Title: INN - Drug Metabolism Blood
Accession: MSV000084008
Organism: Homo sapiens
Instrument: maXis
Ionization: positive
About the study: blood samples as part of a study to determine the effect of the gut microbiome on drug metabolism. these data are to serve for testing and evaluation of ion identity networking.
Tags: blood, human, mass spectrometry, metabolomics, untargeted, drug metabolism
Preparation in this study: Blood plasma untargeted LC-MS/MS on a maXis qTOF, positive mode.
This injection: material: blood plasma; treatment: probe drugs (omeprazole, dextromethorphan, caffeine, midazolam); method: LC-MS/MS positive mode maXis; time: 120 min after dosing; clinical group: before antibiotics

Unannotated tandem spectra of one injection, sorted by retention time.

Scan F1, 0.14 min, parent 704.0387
m/z (Th)	Abundance
143.0511	0.048
202.9927	0.030
314.9157	0.034
384.8021	0.044
416.8822	0.039
461.9603	0.020
512.7537	0.020
542.7200	0.034
556.7343	0.033
582.0316	0.022
595.7647	0.049
602.0279	0.051
623.0323	0.029
636.7844	0.023
644.0081	1.000
645.0135	0.147
646.0242	0.034

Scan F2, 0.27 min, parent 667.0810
m/z (Th)	Abundance
82.9441	0.049
203.0516	0.126
206.9753	0.031
256.8177	0.025
268.8161	0.031
318.7713	0.065
331.9612	0.023
426.7945	0.031
442.6502	0.025
442.7954	0.052
593.8555	0.040
607.3246	0.057
621.8588	0.025
621.9197	0.022
622.0287	1.000
622.3643	0.030
623.0280	0.170
624.0067	0.021

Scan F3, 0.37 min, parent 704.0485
m/z (Th)	Abundance
356.9209	0.051
400.9207	0.034
457.0389	0.035
561.4426	0.039
582.0137	0.037
602.0441	0.054
622.1984	0.032
643.9385	0.035
644.0135	1.000
645.0070	0.148
646.0013	0.039
646.0386	0.025
685.0422	0.025

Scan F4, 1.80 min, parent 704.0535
m/z (Th)	Abundance
84.0798	0.029
213.0642	0.046
304.9010	0.050
389.2339	0.031
417.8477	0.042
418.9051	0.033
426.8714	0.029
486.9639	0.026
521.9064	0.042
537.8453	0.047
569.0581	0.042
579.8036	0.052
602.8334	0.048
612.7787	0.025
618.7989	0.031
618.9057	0.035
644.0066	1.000
645.0236	0.107
646.0175	0.097
650.3177	0.030
664.7878	0.029

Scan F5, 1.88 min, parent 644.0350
m/z (Th)	Abundance
141.0058	0.558
168.9467	0.480
322.9096	0.500
370.9323	0.423
384.8185	1.000
464.8893	0.500
471.9753	0.519
503.8269	0.423
531.8152	0.480
544.8231	0.346
602.0352	0.865
627.1704	0.327

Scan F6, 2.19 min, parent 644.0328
m/z (Th)	Abundance
262.9276	0.879
516.8658	1.000
524.9562	0.727
526.9684	0.606
539.7092	1.000
547.3823	0.667
582.8807	0.818
641.3267	0.879

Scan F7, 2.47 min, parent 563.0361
m/z (Th)	Abundance
271.0333	0.030
293.0143	1.000
294.0150	0.163
295.0092	0.107
311.0250	0.062
314.9964	0.045

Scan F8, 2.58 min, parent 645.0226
m/z (Th)	Abundance
392.9641	0.795
412.8350	0.666
440.8920	0.513
479.9838	0.436
507.9042	1.000
573.9648	0.538
602.0301	0.769
643.0074	0.846

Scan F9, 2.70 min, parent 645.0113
m/z (Th)	Abundance
324.9062	0.402
328.8185	0.341
354.8940	0.244
369.0236	0.293
420.9353	0.195
466.8584	0.256
490.4493	0.500
500.8131	0.317
542.9481	0.378
555.8704	0.329
623.0272	0.317
645.0164	1.000

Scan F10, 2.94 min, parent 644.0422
m/z (Th)	Abundance
276.9370	0.527
297.0460	0.711
300.9904	0.448
344.8033	0.474
362.9409	0.500
376.8783	0.421
414.9804	0.527
439.2011	0.579
443.8623	0.711
450.8325	0.763
452.8758	0.527
454.8669	0.737
457.1668	0.658
487.1776	0.790
526.8403	0.553
527.0961	0.658
530.0659	0.421
538.7978	0.579
548.9297	0.658
552.8071	1.000
621.9652	0.579
622.6705	0.763
634.8200	0.579

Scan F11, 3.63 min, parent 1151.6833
m/z (Th)	Abundance
120.0806	0.238
138.0538	0.215
204.0870	1.000
367.1460	0.185
639.1154	0.174
785.3991	0.272
897.2042	0.174
966.0401	0.228
1040.1716	0.329
1084.6831	0.205
1087.7990	0.218
1089.9867	0.225
1096.7135	0.195
1097.1993	0.201
1103.1119	0.285
1118.5072	0.225
1120.2452	0.262
1120.7965	0.329
1128.9677	0.335
1130.8031	0.299
1131.7404	0.242
1136.8785	0.208
1138.4681	0.299
1138.6436	0.211
1138.8337	0.232
1140.5867	0.265
1142.2906	0.232
1145.6875	0.275

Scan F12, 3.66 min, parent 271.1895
m/z (Th)	Abundance
102.0945	0.024
124.9557	0.030
177.9833	0.033
186.9266	0.027
195.1396	0.037
210.2265	0.032
230.2516	0.029
232.9302	0.021
268.9467	0.019
271.1894	1.000

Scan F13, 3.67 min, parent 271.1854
m/z (Th)	Abundance
83.0840	0.098
98.9894	0.093
114.9575	0.125
123.0780	0.071
195.1222	0.082
195.1449	0.087
204.0195	0.055
244.9508	0.049
249.0054	0.074
256.2631	0.101
271.1894	1.000

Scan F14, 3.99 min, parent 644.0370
m/z (Th)	Abundance
127.0701	0.644
217.0544	0.822
221.1175	0.800
251.1364	0.756
297.1522	0.800
330.8951	0.756
338.9377	0.422
351.0399	0.867
354.8535	0.578
361.0544	0.578
410.0085	1.000
410.8935	0.734
438.9289	0.711
450.9152	0.756
474.8372	0.400
496.7688	0.756
500.7238	0.511
517.0255	0.467
550.9982	0.845
556.7635	0.556
563.0079	0.400
570.4086	0.689
580.8949	0.489
631.6687	0.356
638.7574	0.622

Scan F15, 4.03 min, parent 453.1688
m/z (Th)	Abundance
132.9866	0.087
184.8871	0.069
230.9891	0.123
236.9336	0.084
245.0239	0.099
296.9975	0.096
311.9384	0.051
312.1511	0.117
320.9397	0.060
332.8318	0.060
333.1505	0.063
368.8876	0.099
393.2238	0.072
402.8815	0.081
413.8211	0.048
453.1671	1.000

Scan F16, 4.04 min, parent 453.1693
m/z (Th)	Abundance
90.9714	0.067
124.9956	0.092
163.1080	0.078
276.8446	0.092
347.2738	0.108
348.0197	0.078
348.8333	0.128
362.8960	0.069
370.9594	0.108
372.7706	0.067
424.7920	0.053
449.0112	0.086
451.5185	0.044
453.1642	1.000

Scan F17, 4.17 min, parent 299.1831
m/z (Th)	Abundance
85.0107	0.112
230.8705	0.043
235.9268	0.102
253.1727	0.051
279.2437	0.083
294.9655	0.086
299.1828	1.000

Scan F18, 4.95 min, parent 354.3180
m/z (Th)	Abundance
82.9452	0.090
97.0473	0.129
97.1038	0.105
99.0575	0.099
111.1161	0.114
127.0895	0.096
129.0659	0.078
136.0911	0.144
136.9696	0.132
146.1073	0.105
205.1587	0.093
219.0533	0.102
241.2078	0.084
250.7869	0.069
272.2428	0.120
272.8466	0.075
294.9937	0.102
295.2968	0.084
297.2923	0.096
313.2638	0.066
313.2972	0.338
330.8755	0.090
331.3018	1.000
332.3062	0.296
333.2884	0.198
337.2750	0.105
349.3092	0.174
354.3209	0.296

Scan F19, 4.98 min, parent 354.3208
m/z (Th)	Abundance
85.1037	0.077
99.0637	0.094
101.0386	0.084
113.0783	0.146
125.0774	0.079
125.1341	0.126
127.0936	0.069
131.0918	0.087
147.0830	0.136
149.0959	0.079
153.0550	0.074
155.0457	0.054
167.1250	0.104
215.1817	0.057
227.1317	0.089
277.8508	0.059
284.8360	0.082
299.7845	0.097
311.1908	0.057
313.2935	0.272
314.2947	0.106
331.3032	1.000
333.3053	0.109
349.3129	0.116
354.3171	0.426

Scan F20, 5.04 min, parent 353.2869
m/z (Th)	Abundance
75.0252	0.111
76.9997	0.099
83.0809	0.081
99.0626	0.108
107.0511	0.123
139.9857	0.087
145.1003	0.117
203.9318	0.078
205.1803	0.099
211.2056	0.087
229.1962	0.069
237.9490	0.057
266.2090	0.087
283.8844	0.081
311.8804	0.081
313.2878	0.262
314.2966	0.117
330.8920	0.069
331.2509	0.154
331.3040	1.000
332.3087	0.078
335.2875	0.078
337.2964	0.069
350.2651	0.066
351.1934	0.069
351.2632	0.057

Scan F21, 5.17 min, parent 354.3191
m/z (Th)	Abundance
75.0249	0.058
77.0073	0.086
85.1024	0.065
101.0417	0.074
117.0761	0.149
129.0753	0.110
131.0885	0.152
147.0843	0.119
161.0958	0.162
163.1445	0.059
181.1958	0.143
184.8894	0.058
245.1973	0.069
249.1797	0.059
275.2478	0.067
286.7780	0.056
295.2000	0.063
295.2836	0.115
296.2874	0.056
313.2927	0.230
314.2898	0.143
331.3040	1.000
332.3055	0.151
333.3048	0.073
338.3425	0.177
339.3425	0.056
342.3901	0.069
354.3233	0.203

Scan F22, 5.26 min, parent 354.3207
m/z (Th)	Abundance
75.0275	0.239
83.0891	0.090
85.1009	0.107
93.0353	0.102
95.0108	0.090
101.0408	0.110
113.0232	0.090
131.0900	0.093
155.1218	0.104
162.9063	0.107
163.1193	0.110
227.0620	0.137
266.8620	0.104
271.7880	0.090
295.2826	0.104
296.2887	0.131
299.1089	0.104
299.3400	0.128
313.2996	0.209
314.2943	0.263
331.3062	1.000
331.8257	0.096
332.3114	0.319
338.7643	0.104
349.3213	0.185
350.3138	0.122
351.8316	0.107
354.3184	0.475

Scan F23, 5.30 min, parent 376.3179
m/z (Th)	Abundance
258.8133	0.069
282.2408	0.095
307.8071	0.054
332.3182	0.069
341.0392	0.061
341.1740	0.059
374.1404	0.040
376.3143	1.000

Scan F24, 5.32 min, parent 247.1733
m/z (Th)	Abundance
122.1107	0.068
124.0865	1.000
125.0889	0.144
126.9731	0.054
148.0853	0.140
165.1159	0.056
191.1163	0.109
203.1395	0.050
213.1387	0.064
222.1447	0.072
235.8968	0.041
236.9101	0.064

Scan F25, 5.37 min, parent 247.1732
m/z (Th)	Abundance
81.0679	0.069
100.8688	0.028
107.9663	0.034
124.0874	1.000
148.0896	0.109
148.9540	0.056
165.1103	0.059
206.1432	0.072
212.1370	0.082
227.9010	0.036
231.1283	0.057
247.1714	0.134

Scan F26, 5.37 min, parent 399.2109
m/z (Th)	Abundance
82.9459	0.135
141.1103	0.117
202.8916	0.095
220.9668	0.083
261.2225	0.095
295.2883	0.102
299.9747	0.105
302.8121	0.086
308.1949	0.074
312.7702	0.077
333.8288	0.123
335.8350	0.102
336.1560	0.080
351.8335	0.089
353.8357	0.092
377.2750	0.111
377.7834	0.141
378.0083	0.148
378.2740	0.089
379.3109	0.108
380.2275	0.172
380.3094	0.089
381.3367	0.105
384.3359	0.102
388.0113	0.071
397.1808	0.111
397.3223	0.277
399.2159	1.000

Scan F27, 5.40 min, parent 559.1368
m/z (Th)	Abundance
177.9681	0.040
188.9762	0.066
298.8683	0.050
325.0414	0.046
341.8245	0.048
354.8134	0.055
357.0688	0.116
373.1040	0.068
384.7332	0.055
388.7888	0.037
420.8119	0.059
488.7823	0.039
527.2127	0.066
533.6075	0.046
534.1851	0.050
535.0544	0.042
536.8539	0.051
556.3568	0.055
556.3973	0.046
559.1329	1.000

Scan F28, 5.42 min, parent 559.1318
m/z (Th)	Abundance
153.1697	0.031
180.8732	0.033
224.0116	0.028
224.0638	0.029
225.0700	0.030
281.0653	0.041
284.0549	0.029
285.0142	0.030
299.0728	0.039
301.1888	0.039
302.2077	0.032
342.7749	0.037
343.7838	0.037
347.8101	0.032
356.0786	0.047
357.0673	0.033
366.9980	0.038
371.0963	0.031
373.1008	0.074
386.2694	0.032
391.1451	0.037
446.7245	0.030
465.9054	0.054
496.9646	0.031
548.8229	0.044
554.4818	0.030
557.5048	0.030
559.1341	1.000

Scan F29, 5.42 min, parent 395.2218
m/z (Th)	Abundance
86.0443	0.114
153.0002	0.164
158.9948	0.244
170.9950	0.194
173.0115	0.354
187.0069	0.127
189.0056	0.204
190.9995	0.254
202.9574	0.120
227.0601	0.124
241.0722	0.324
313.1675	0.415
315.1615	0.177
331.1797	1.000
332.1577	0.184
333.1700	0.294
335.1909	0.130
346.1796	0.120
349.1899	0.371
351.1918	0.157
353.2944	0.117
354.1943	0.167
367.1973	0.830
372.2050	0.201
375.1928	0.127
381.3123	0.117
392.2077	0.231
393.1856	0.147

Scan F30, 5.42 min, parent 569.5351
m/z (Th)	Abundance
125.1337	0.039
157.0322	0.048
158.9627	0.042
179.0299	0.027
191.9044	0.045
239.2406	0.052
249.8371	0.030
282.2704	0.030
284.8190	0.038
301.2463	0.032
312.3323	0.029
313.3271	0.036
355.8624	0.043
370.3650	0.033
372.7226	0.035
373.2104	0.038
450.1245	0.049
454.0616	0.027
490.4341	0.030
539.6594	0.045
551.5290	0.075
553.5265	0.065
565.2712	0.043
565.4032	0.045
566.5662	0.039
566.6296	0.053
567.5286	0.025
569.5295	1.000

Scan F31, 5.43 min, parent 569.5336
m/z (Th)	Abundance
190.8946	0.066
218.0540	0.058
270.8590	0.116
272.8855	0.083
283.2623	0.138
286.9537	0.072
307.1961	0.074
310.3064	0.055
310.3280	0.083
311.3107	0.196
313.2820	0.052
319.1754	0.077
323.1526	0.077
325.2568	0.077
327.3391	0.052
328.1806	0.072
342.7795	0.116
398.7769	0.063
418.7006	0.058
506.0634	0.069
536.0105	0.105
543.1358	0.066
551.0955	0.083
552.2775	0.091
566.5803	0.157
567.1422	0.083
567.3051	0.077
569.5329	1.000

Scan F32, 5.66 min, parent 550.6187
m/z (Th)	Abundance
90.9755	0.418
95.0889	0.927
188.9053	0.582
208.9135	0.454
209.8677	0.691
219.1069	0.636
234.1104	0.345
264.2711	0.582
285.8166	0.673
298.3498	0.436
332.8233	0.345
353.2620	0.782
385.0100	0.473
405.8627	0.636
413.9056	0.527
420.2577	0.473
434.2397	0.473
436.2908	0.509
437.8268	0.618
453.7766	0.600
505.2414	0.509
507.1942	0.327
510.6556	0.418
525.9068	0.454
528.0991	1.000
538.1292	0.436

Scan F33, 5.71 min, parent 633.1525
m/z (Th)	Abundance
113.0582	0.132
149.0442	0.109
153.0258	0.100
212.2014	0.114
223.0571	0.123
280.8324	0.079
283.0557	0.103
285.8129	0.103
319.2115	0.085
324.9479	0.088
343.0130	0.085
356.0689	0.114
357.0641	0.088
358.0749	0.223
361.0083	0.100
363.0297	0.144
371.1063	0.094
374.1015	0.097
410.7567	0.085
417.7632	0.088
446.1370	0.097
466.6877	0.109
472.3545	0.079
476.9619	0.091
484.7415	0.091
551.3071	0.141
579.2033	0.085
633.1501	1.000

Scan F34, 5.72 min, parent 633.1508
m/z (Th)	Abundance
152.0209	0.031
178.9191	0.026
224.0651	0.038
225.0588	0.066
287.0057	0.041
289.8675	0.026
299.0573	0.035
302.7940	0.027
343.0786	0.030
355.0813	0.035
356.0736	0.042
357.0728	0.071
361.0352	0.027
371.0942	0.034
372.1000	0.058
373.1031	0.145
374.1004	0.048
387.9391	0.033
392.3132	0.026
422.7421	0.039
464.7255	0.027
545.2825	0.029
596.0441	0.035
605.6757	0.028
612.7222	0.026
630.3124	0.030
631.3947	0.031
633.1536	1.000

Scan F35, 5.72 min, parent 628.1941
m/z (Th)	Abundance
223.0669	0.580
239.0926	0.105
267.0126	0.094
269.0009	0.110
281.0514	0.168
285.0109	0.108
297.0882	0.309
299.0577	0.351
302.0637	0.097
340.3576	0.105
355.0682	0.630
356.0726	0.249
357.0683	0.155
358.9763	0.133
371.1035	1.000
372.1068	0.403
373.1029	0.398
374.0835	0.168
429.0925	0.155
445.1115	0.213
446.1178	0.149
447.1105	0.105
447.1441	0.099
459.0939	0.094
464.3803	0.113
537.8109	0.094
591.6640	0.116
626.5343	0.091

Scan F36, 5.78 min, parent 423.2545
m/z (Th)	Abundance
130.0052	0.102
173.0108	0.164
174.9908	0.167
179.0118	0.100
185.0342	0.105
185.8901	0.094
186.9998	0.094
213.0418	0.178
216.9160	0.113
297.1349	0.102
325.1490	0.116
331.1503	0.108
341.2002	0.146
343.1948	0.210
359.2126	1.000
360.1562	0.108
377.2206	0.461
378.2286	0.129
379.2158	0.340
380.2679	0.108
395.2339	0.434
396.2278	0.183
397.2299	0.302
400.2382	0.208
402.2258	0.089
411.7702	0.100
418.2512	0.121
421.2552	0.097

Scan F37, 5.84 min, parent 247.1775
m/z (Th)	Abundance
84.9579	0.039
118.9674	0.083
124.0603	0.065
124.0872	1.000
125.0907	0.051
148.0856	0.064
159.0906	0.069
182.9738	0.038
188.9904	0.047
189.1128	0.046
190.1225	0.099
206.1412	0.181

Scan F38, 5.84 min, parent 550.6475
m/z (Th)	Abundance
142.9398	0.649
148.0490	1.000
148.9354	0.622
162.9180	0.838
230.0453	0.865
249.1581	0.487
281.1397	0.838
309.1360	0.919
314.1389	0.703
382.3180	0.541
384.7680	0.676
387.2273	0.622
432.3064	0.865
460.6700	0.946
476.6740	0.811
479.2527	0.622
484.1356	0.757
488.7855	0.974
506.3592	0.460
520.7321	0.784
542.4616	0.460
543.4923	0.568
546.6556	0.487
547.2415	0.487
548.3644	0.784

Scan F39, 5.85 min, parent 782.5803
m/z (Th)	Abundance
184.0728	1.000
185.0787	0.081
241.1671	0.041
242.8473	0.041
280.7265	0.062
282.8158	0.041
284.8079	0.049
293.9106	0.057
339.0244	0.061
339.2933	0.043
343.7685	0.056
346.8713	0.056
370.7854	0.056
382.7677	0.037
400.9008	0.043
401.7358	0.067
406.8371	0.051
423.3145	0.037
446.8043	0.035
459.2417	0.056
464.1835	0.035
482.2484	0.062
619.2051	0.043
643.5154	0.037
680.4950	0.043
701.6071	0.046
734.2036	0.057
782.5734	0.204

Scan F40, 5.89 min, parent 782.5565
m/z (Th)	Abundance
134.9972	0.070
146.9780	0.053
184.0739	1.000
203.0545	0.079
259.1298	0.057
284.8110	0.053
312.9316	0.053
329.3125	0.059
345.2746	0.104
359.9980	0.064
398.7220	0.064
417.1158	0.062
452.2439	0.059
468.9638	0.085
470.1031	0.064
479.2390	0.064
493.3812	0.053
502.6956	0.053
546.6371	0.055
615.1171	0.072
643.5376	0.055
657.5879	0.057
675.4661	0.055
721.9002	0.062
735.9844	0.064
764.4849	0.064
764.7831	0.064
782.5654	0.268

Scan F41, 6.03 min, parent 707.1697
m/z (Th)	Abundance
184.0771	0.042
184.8748	0.034
222.0773	0.042
223.0696	0.077
282.0503	0.038
285.0487	0.047
286.9984	0.034
287.9231	0.039
339.3364	0.050
340.8702	0.044
342.7752	0.099
371.1551	0.050
373.1109	0.058
401.1476	0.050
401.2018	0.051
404.7498	0.045
431.0894	0.073
507.6569	0.039
538.6375	0.042
544.3959	0.044
547.8877	0.051
582.7856	0.035
605.9552	0.041
609.4256	0.051
614.0131	0.041
666.1344	0.044
694.1935	0.035
707.1688	1.000

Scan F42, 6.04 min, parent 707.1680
m/z (Th)	Abundance
86.0957	0.024
218.9223	0.023
225.0499	0.029
283.0515	0.018
287.0224	0.027
317.0928	0.022
352.8009	0.022
356.0598	0.038
359.0185	0.021
360.9964	0.020
368.8777	0.028
370.7806	0.020
371.1000	0.046
373.0636	0.017
374.1083	0.021
430.0985	0.038
431.0924	0.062
538.6548	0.020
546.6228	0.017
587.0312	0.017
589.1533	0.018
589.2878	0.021
607.3062	0.034
646.5546	0.017
702.4374	0.018
703.5536	0.023
704.2150	0.018
707.1699	1.000

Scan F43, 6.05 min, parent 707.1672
m/z (Th)	Abundance
190.9017	0.077
192.9022	0.045
223.1010	0.038
225.0691	0.027
238.8963	0.042
284.8166	0.079
287.0107	0.031
339.1504	0.025
349.7774	0.028
350.7999	0.028
369.0475	0.034
369.7934	0.057
371.1208	0.033
373.0958	0.088
374.0330	0.028
381.1348	0.037
393.8156	0.032
429.0549	0.037
431.0872	0.073
448.1093	0.030
456.6872	0.030
467.4792	0.059
561.9968	0.039
614.6860	0.025
665.6131	0.032
698.8787	0.040
705.5456	0.028
707.1695	1.000

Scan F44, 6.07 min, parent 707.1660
m/z (Th)	Abundance
140.0667	0.062
178.9237	0.050
190.9085	0.118
196.8631	0.067
225.0611	0.062
283.1265	0.053
291.2314	0.075
295.9001	0.068
310.9339	0.062
311.1154	0.058
329.1785	0.055
350.2029	0.050
352.7989	0.053
355.0159	0.065
357.0714	0.051
371.0951	0.087
371.1595	0.057
374.8790	0.053
375.1007	0.075
383.1286	0.062
446.1086	0.050
446.7060	0.065
486.7321	0.055
530.5865	0.053
558.8958	0.060
569.3652	0.057
705.5862	0.075
707.1668	1.000

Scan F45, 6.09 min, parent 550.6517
m/z (Th)	Abundance
158.9648	0.337
212.9111	0.316
227.2023	0.579
270.8524	0.211
279.0954	0.168
280.7442	0.316
284.8225	0.358
289.2870	0.295
298.3479	0.211
299.1784	0.242
299.3484	0.232
313.2891	1.000
320.0253	0.347
336.7684	0.463
359.2762	0.358
376.7878	0.242
384.7362	0.295
395.3635	0.295
405.0164	0.232
494.0079	0.179
507.0968	0.253
509.3080	0.242
545.3896	0.211
547.5004	0.221

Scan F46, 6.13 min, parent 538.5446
m/z (Th)	Abundance
80.9483	0.021
160.9834	0.021
190.8994	0.037
281.2972	0.325
282.2803	1.000
283.2847	0.107
284.2801	0.034
299.3063	0.348
300.3091	0.092
301.2097	0.021
301.3091	0.037
321.9201	0.021
385.0135	0.023
387.7962	0.035
421.3213	0.022
446.7101	0.025
473.1216	0.022
490.8112	0.024
497.2727	0.046

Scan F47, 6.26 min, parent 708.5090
m/z (Th)	Abundance
90.9752	0.071
174.0163	0.077
179.1431	0.085
248.8864	0.100
309.1429	0.091
327.0707	0.105
344.7732	0.071
351.0563	0.071
353.8013	0.097
387.8009	0.083
417.9610	0.097
439.2074	0.151
442.7209	0.074
495.2632	0.100
501.8034	0.077
516.6696	0.111
539.8098	0.071
551.3297	0.342
555.5433	0.111
598.7131	0.071
607.3889	0.197
608.3927	0.125
612.5388	0.100
663.4486	1.000
664.3959	0.080
664.4540	0.590
671.1973	0.091
708.5074	0.305

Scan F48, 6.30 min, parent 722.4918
m/z (Th)	Abundance
184.8883	0.023
351.2135	0.023
361.2706	0.023
384.7426	0.024
439.2045	0.034
495.2679	0.030
548.6499	0.021
551.3256	0.083
552.3314	0.024
607.3909	0.096
663.4540	0.122
664.4582	0.087
665.4731	0.038
685.4351	1.000
686.4371	0.494

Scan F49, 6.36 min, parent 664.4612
m/z (Th)	Abundance
177.9731	0.073
190.9055	0.115
282.8445	0.137
324.8174	0.071
327.0804	0.179
333.8153	0.066
333.8420	0.079
335.8597	0.082
354.9690	0.077
383.1357	0.170
384.1454	0.119
384.3727	0.097
424.7330	0.066
439.2097	0.269
440.1984	0.106
443.2084	0.073
446.7177	0.071
450.7213	0.079
495.2695	0.885
496.2651	0.307
527.6789	0.077
551.2719	0.097
551.3318	0.728
552.3286	0.406
607.3930	1.000
608.3916	0.188
621.9822	0.075
622.0225	0.073

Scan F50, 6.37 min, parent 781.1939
m/z (Th)	Abundance
101.0721	0.093
122.0992	0.120
148.9823	0.103
184.0749	1.000
216.9245	0.096
280.8008	0.186
311.2934	0.093
316.0276	0.096
355.0663	0.130
355.7958	0.103
356.0672	0.146
358.9695	0.113
363.0222	0.100
386.1779	0.093
388.7398	0.116
425.2815	0.113
440.6870	0.100
478.8186	0.093
485.3327	0.093
495.4416	0.093
570.8307	0.123
577.0032	0.103
577.5987	0.113
667.2185	0.100
740.9694	0.113
744.6331	0.103
779.6558	0.110
781.1886	0.857

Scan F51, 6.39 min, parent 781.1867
m/z (Th)	Abundance
82.9453	0.066
113.0324	0.043
145.0855	0.039
149.0476	0.040
184.0133	0.038
184.0704	0.046
208.8852	0.034
216.9273	0.034
258.9945	0.038
267.9984	0.034
287.0069	0.035
300.0616	0.059
301.0618	0.033
332.8467	0.042
342.7834	0.060
371.0995	0.093
372.1017	0.037
373.1022	0.060
376.0719	0.034
404.7098	0.038
437.2001	0.051
437.9456	0.040
445.1182	0.047
446.1161	0.099
447.1226	0.122
455.9591	0.038
740.5351	0.043
781.1898	1.000
